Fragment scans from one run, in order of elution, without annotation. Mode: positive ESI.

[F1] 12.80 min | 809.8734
150.1307 [100.00]
151.1306 [43.99]
226.9554 [56.79]
362.9230 [33.08]
401.9413 [33.45]
472.9062 [36.08]
537.9219 [42.85]
540.8913 [42.48]
605.8948 [50.39]
676.8513 [36.08]

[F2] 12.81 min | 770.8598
158.9676 [5.23]
226.9549 [100.00]
229.9593 [4.40]
265.9633 [5.83]
294.9401 [21.23]
362.9311 [44.41]
363.9392 [4.76]
427.8702 [4.28]
430.9196 [24.32]
498.9078 [8.09]

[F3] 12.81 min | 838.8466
226.9560 [70.75]
362.9326 [41.24]
430.9214 [100.00]
498.9128 [50.98]
566.8946 [77.59]
568.8879 [25.05]
634.8798 [52.78]
702.8745 [66.50]
770.8375 [22.84]
836.5833 [21.95]

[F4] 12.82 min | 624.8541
158.9675 [47.14]
179.0676 [30.47]
200.9486 [30.47]
216.9232 [45.24]
226.9541 [100.00]
265.9648 [34.77]
277.1419 [30.96]
352.8955 [30.96]
434.8913 [40.94]
603.0356 [33.33]

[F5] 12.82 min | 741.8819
158.9688 [52.34]
200.9541 [100.00]
226.9556 [48.02]
265.9644 [66.55]
336.9323 [62.60]
362.9281 [50.00]
404.9171 [91.75]
447.8962 [24.41]
634.9147 [28.74]
739.3373 [27.56]

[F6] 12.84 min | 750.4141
158.9676 [5.88]
173.0837 [3.67]
204.0627 [3.73]
395.0088 [4.24]
709.2952 [4.05]
709.3882 [100.00]
710.3937 [53.61]
711.3879 [41.85]
711.5049 [4.11]
712.3819 [24.90]

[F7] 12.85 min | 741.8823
200.9523 [77.98]
226.9592 [62.65]
265.9676 [100.00]
266.9923 [25.00]
294.9536 [31.01]
333.9565 [30.32]
334.9524 [22.00]
336.9338 [48.34]
352.8992 [37.99]
710.3197 [23.33]

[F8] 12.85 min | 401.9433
129.9883 [100.00]
136.1092 [70.90]
197.9793 [36.18]
228.9102 [41.14]
233.1482 [35.45]
256.0598 [39.01]
267.1224 [47.51]
283.1544 [46.09]
283.2549 [75.20]
378.1062 [37.60]

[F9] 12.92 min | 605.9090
129.9918 [14.21]
158.9689 [30.96]
158.9902 [14.21]
174.0906 [14.47]
197.1289 [16.75]
200.9548 [100.00]
226.9528 [57.86]
242.0069 [14.47]
336.9311 [33.25]
588.1300 [14.98]

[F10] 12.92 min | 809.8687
150.1276 [100.00]
226.9543 [71.34]
265.9666 [27.34]
294.9442 [34.01]
336.9306 [30.66]
362.9284 [27.34]
404.9169 [49.34]
430.9147 [42.99]
535.2602 [29.00]
540.9035 [34.67]

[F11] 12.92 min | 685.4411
158.9631 [35.74]
226.9544 [82.81]
300.8985 [32.57]
362.9295 [30.76]
373.9460 [34.40]
404.9232 [37.11]
425.1329 [30.76]
430.9190 [36.65]
683.4490 [33.94]
685.4424 [100.00]

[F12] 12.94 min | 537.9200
136.0117 [15.10]
158.9644 [41.50]
163.9390 [14.28]
197.9793 [46.63]
200.9544 [100.00]
226.9545 [52.00]
310.9370 [16.44]
371.1112 [16.17]
521.3370 [17.79]
535.2841 [17.25]

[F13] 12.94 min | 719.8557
129.9872 [45.56]
140.9602 [34.16]
158.9667 [62.35]
226.9536 [100.00]
242.9242 [74.27]
253.1478 [32.67]
270.9920 [32.67]
362.9304 [44.56]
558.8644 [33.18]
598.8545 [37.13]

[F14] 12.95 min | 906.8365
158.9680 [18.13]
226.9532 [41.02]
362.9288 [74.07]
430.9191 [100.00]
431.9293 [11.93]
498.9069 [54.05]
500.9134 [13.20]
566.8922 [31.15]
568.8990 [10.97]
634.8765 [14.31]

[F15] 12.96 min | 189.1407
115.0562 [23.40]
121.0892 [21.70]
132.0854 [22.56]
134.0968 [75.73]
146.0789 [26.39]
149.1174 [100.00]
150.1211 [20.85]
158.0968 [24.26]
159.0941 [20.85]
160.1088 [28.52]

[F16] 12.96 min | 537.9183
129.9888 [35.57]
173.1335 [14.10]
197.9783 [22.38]
200.9545 [100.00]
221.9748 [16.11]
226.9544 [22.60]
230.9302 [16.11]
254.2827 [13.43]
388.8507 [13.43]
534.5107 [15.88]

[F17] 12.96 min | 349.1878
79.0337 [6.41]
136.1115 [21.70]
210.1112 [21.00]
347.1837 [11.74]
347.2579 [10.32]
349.1880 [100.00]

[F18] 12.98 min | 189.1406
134.0968 [100.00]
135.1019 [12.11]
149.1183 [36.08]
149.1400 [14.77]
158.0956 [13.07]
159.0880 [12.83]
161.1040 [17.68]
164.1353 [12.59]
174.1205 [20.09]
186.0968 [12.11]

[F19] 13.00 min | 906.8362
158.9654 [16.13]
226.9528 [72.22]
362.9311 [62.50]
430.9196 [100.00]
498.9092 [74.95]
566.8928 [29.03]
567.9294 [9.68]
634.8931 [16.43]
702.8582 [13.06]
702.8935 [12.45]

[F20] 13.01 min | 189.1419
105.0722 [16.41]
117.0609 [16.72]
134.0986 [100.00]
135.1031 [16.09]
144.0917 [25.88]
149.1212 [49.22]
150.1274 [19.56]
159.0956 [19.56]
160.1063 [16.41]
174.1288 [17.35]

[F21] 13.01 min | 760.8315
216.9246 [50.20]
226.9569 [100.00]
243.9457 [22.74]
294.9474 [55.27]
352.9009 [64.70]
362.9287 [23.54]
420.8880 [83.15]
430.9154 [58.84]
488.8771 [62.35]
556.8644 [31.37]

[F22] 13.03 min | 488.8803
107.9663 [41.67]
123.0440 [36.11]
140.9548 [63.87]
150.9317 [34.72]
156.0975 [36.82]
158.9684 [100.00]
200.9559 [34.72]
216.9225 [45.83]
226.9548 [70.12]
486.5043 [35.42]

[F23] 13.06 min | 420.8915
123.0484 [47.58]
158.9640 [43.97]
216.9288 [100.00]
218.9253 [93.36]
226.9535 [53.61]
227.0081 [39.77]
227.9567 [35.55]
280.9051 [38.55]
281.1353 [40.97]
354.2649 [35.55]

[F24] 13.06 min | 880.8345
158.9688 [37.99]
226.9551 [100.00]
362.9530 [27.51]
404.9178 [32.57]
472.9088 [92.24]
540.9016 [37.60]
608.8687 [32.57]
676.9755 [24.80]
743.5588 [25.59]
768.4724 [26.73]

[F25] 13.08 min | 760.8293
158.9655 [39.72]
200.9549 [23.86]
216.9282 [23.25]
226.9546 [100.00]
284.9158 [29.83]
352.9036 [52.69]
354.8992 [29.00]
362.9323 [25.93]
420.8894 [59.47]
684.8000 [25.71]

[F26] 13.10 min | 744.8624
158.9655 [24.50]
184.0763 [19.89]
200.9551 [84.33]
226.9549 [60.60]
270.9800 [14.18]
336.9324 [100.00]
401.9367 [17.86]
404.9240 [41.06]
472.9071 [19.70]
742.5695 [13.07]

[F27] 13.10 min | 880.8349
158.9676 [37.50]
200.9513 [26.15]
226.9553 [100.00]
336.9332 [46.02]
401.9434 [23.01]
404.9196 [60.21]
472.9059 [68.75]
540.8902 [23.29]
608.8713 [24.72]
878.7034 [33.23]

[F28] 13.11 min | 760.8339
200.9550 [46.63]
216.9212 [48.61]
226.9527 [100.00]
336.9293 [50.98]
352.9027 [56.10]
362.9375 [30.44]
381.3056 [32.01]
420.8880 [43.48]
430.9159 [30.03]
466.8825 [31.23]

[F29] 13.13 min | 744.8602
200.9542 [27.66]
226.9536 [71.68]
336.9287 [54.64]
362.9312 [27.83]
404.9196 [82.28]
469.9420 [18.88]
472.9088 [100.00]
540.8948 [53.12]
608.8868 [31.03]
742.5623 [21.08]

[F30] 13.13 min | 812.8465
200.9631 [12.26]
226.9537 [100.00]
336.9284 [17.44]
401.9452 [12.67]
404.9183 [24.11]
472.9071 [45.51]
498.9367 [17.03]
540.8989 [43.87]
541.8937 [16.89]
608.8831 [51.90]
